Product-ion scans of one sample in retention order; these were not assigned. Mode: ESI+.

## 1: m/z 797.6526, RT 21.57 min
major (>30%): 184.0226
moderate (10-30%): 779.7115
minor (<10%): 185.0497,186.0399,527.2687,528.3315,737.5509,738.5578

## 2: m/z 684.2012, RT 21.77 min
major (>30%): 149.0446,221.0840,341.0172,355.0694,359.0277
moderate (10-30%): 207.0320,225.0426,239.0944,266.2838,281.0505,285.0089,299.0612,400.9841,429.0877

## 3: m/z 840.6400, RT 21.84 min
major (>30%): 184.0584
moderate (10-30%): 185.1098
minor (<10%): 186.0682,525.4150,556.4777,780.6257,781.6099

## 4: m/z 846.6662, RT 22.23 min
major (>30%): 661.6949,787.7029,788.7090
minor (<10%): 184.2034,532.5375,630.6575,663.9904,789.6129,807.8534,811.1691,816.3105,828.4559,829.7411,833.6349

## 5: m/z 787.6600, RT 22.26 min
major (>30%): 183.9983
moderate (10-30%): 185.0446,769.6638
minor (<10%): 186.0263,768.7551

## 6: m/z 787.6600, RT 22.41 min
major (>30%): 184.1002
moderate (10-30%): 185.0396,769.7553
minor (<10%): 186.0446,663.6071,768.7250

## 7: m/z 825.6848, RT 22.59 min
major (>30%): 184.0634
moderate (10-30%): 766.6650,807.7672
minor (<10%): 642.6921,765.6124,795.5002,796.3778

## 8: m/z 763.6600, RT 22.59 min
major (>30%): 184.0730
moderate (10-30%): 185.0766,638.5830,639.5866
minor (<10%): 124.9995,146.9816,186.0773,294.3142

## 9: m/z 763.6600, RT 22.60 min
major (>30%): 184.0688,638.6926,639.6773,763.6709
moderate (10-30%): 185.0509
minor (<10%): 186.0365,703.6679,744.7559,745.7431

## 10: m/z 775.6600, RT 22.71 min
major (>30%): 184.0871
moderate (10-30%): 185.0440,756.7453,757.7757
minor (<10%): 186.0791,650.6674,775.6504

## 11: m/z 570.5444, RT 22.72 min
major (>30%): 225.2141,272.3066,299.2883
moderate (10-30%): 254.3186,328.3518
minor (<10%): 207.1924,553.4777

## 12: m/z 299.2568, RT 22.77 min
major (>30%): 299.2603
moderate (10-30%): 225.2302,243.2756
minor (<10%): 69.1019,81.1010,95.0968,97.1358,109.1333,111.1195,125.1653,137.1086,199.0838,207.2613,281.2018

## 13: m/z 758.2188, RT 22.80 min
major (>30%): 149.0447,184.0731,221.0841,281.0506,299.0612,341.0174,355.0695,359.0278,415.0360
moderate (10-30%): 147.0655,225.0426,239.0945,344.9760,429.0882

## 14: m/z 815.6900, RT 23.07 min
major (>30%): 184.0637,797.8041
moderate (10-30%): 185.0645
minor (<10%): 186.0494,691.8121,756.7403,786.3959,806.9968

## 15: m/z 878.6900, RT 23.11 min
major (>30%): 184.0301
moderate (10-30%): 185.0198
minor (<10%): 186.0209,590.5065,591.4515,694.8120,695.5737,818.6041,819.5909,848.4768,860.7101

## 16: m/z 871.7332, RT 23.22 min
major (>30%): 688.5912,812.6245,813.6658,853.7248
moderate (10-30%): 689.5707,811.6538
minor (<10%): 551.3294,631.4951,632.7589,633.4999,720.9411,786.0379,836.0424,854.7159

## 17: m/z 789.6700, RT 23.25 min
major (>30%): 184.0740
moderate (10-30%): 185.0410,770.7131
minor (<10%): 186.0870,771.7422

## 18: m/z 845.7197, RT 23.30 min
major (>30%): 184.1152,630.7244,816.0611,816.6992,827.7438,836.5182,837.2557
moderate (10-30%): 530.6434,607.4317,683.8278,786.6833,809.7528
minor (<10%): 753.8410,828.6727

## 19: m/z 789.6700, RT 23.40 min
major (>30%): 184.0463
moderate (10-30%): 185.0584,771.7900
minor (<10%): 186.0514,770.8088

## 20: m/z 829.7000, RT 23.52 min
major (>30%): 184.0568,811.7121
moderate (10-30%): 185.0611
minor (<10%): 186.0620,770.7007,786.6881,799.1159,799.8210,829.7114

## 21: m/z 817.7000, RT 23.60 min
major (>30%): 184.0862
moderate (10-30%): 185.0476,186.1218,799.8319
minor (<10%): 630.8179,727.6823,736.5497,757.8118,774.8562,788.8113,798.7439

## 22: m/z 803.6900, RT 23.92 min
major (>30%): 184.1198
moderate (10-30%): 185.0528,785.8411
minor (<10%): 186.0636,784.8107

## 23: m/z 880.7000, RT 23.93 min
major (>30%): 184.0733
moderate (10-30%): 185.0139
minor (<10%): 186.0350,592.4781,593.5165,594.5290,696.7487,820.6998,821.6866

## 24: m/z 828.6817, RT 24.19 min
major (>30%): 184.0332
moderate (10-30%): 798.4810,799.4369
minor (<10%): 185.0182,518.8705,566.5163,632.7626,633.8157,767.6623,768.7161,769.6614,809.8423,810.8685,811.6586

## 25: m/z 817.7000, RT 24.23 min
major (>30%): 184.0035,799.7253
moderate (10-30%): 185.0285
minor (<10%): 186.0235,798.8250

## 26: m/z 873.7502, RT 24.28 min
major (>30%): 599.4778,635.4255,690.5136,814.6277,815.6435,837.7363,838.7039,855.8317,856.6873
moderate (10-30%): 590.6274,743.5800,813.6923,844.0394,844.9908

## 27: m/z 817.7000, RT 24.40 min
major (>30%): 184.0740
moderate (10-30%): 185.0589,186.0671,799.7543
minor (<10%): 693.7714

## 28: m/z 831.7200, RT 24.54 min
major (>30%): 184.0602,813.8035
moderate (10-30%): 185.0552
minor (<10%): 186.0491,771.6823,772.7947,812.7417

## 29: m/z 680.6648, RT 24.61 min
major (>30%): 662.6246
moderate (10-30%): 622.5967,624.3854,663.4561
minor (<10%): 311.2688,422.3129,550.4155,551.4825,604.5609,620.5732,621.6096,644.5424,645.6522,671.9644

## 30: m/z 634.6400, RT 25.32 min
major (>30%): 264.2682,265.2713
moderate (10-30%): 252.2684,253.2717,266.2758,282.2787,283.2820,616.6358
minor (<10%): 254.2750,284.2844,368.3881,369.3916,615.6256,634.6439

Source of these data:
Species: Homo sapiens
Mass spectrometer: LTQ Velos ETD
Study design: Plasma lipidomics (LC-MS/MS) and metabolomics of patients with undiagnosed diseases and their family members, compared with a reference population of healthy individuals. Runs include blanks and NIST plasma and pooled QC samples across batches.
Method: LC-MS/MS lipidomics, positive mode
Material: blood plasma
Title: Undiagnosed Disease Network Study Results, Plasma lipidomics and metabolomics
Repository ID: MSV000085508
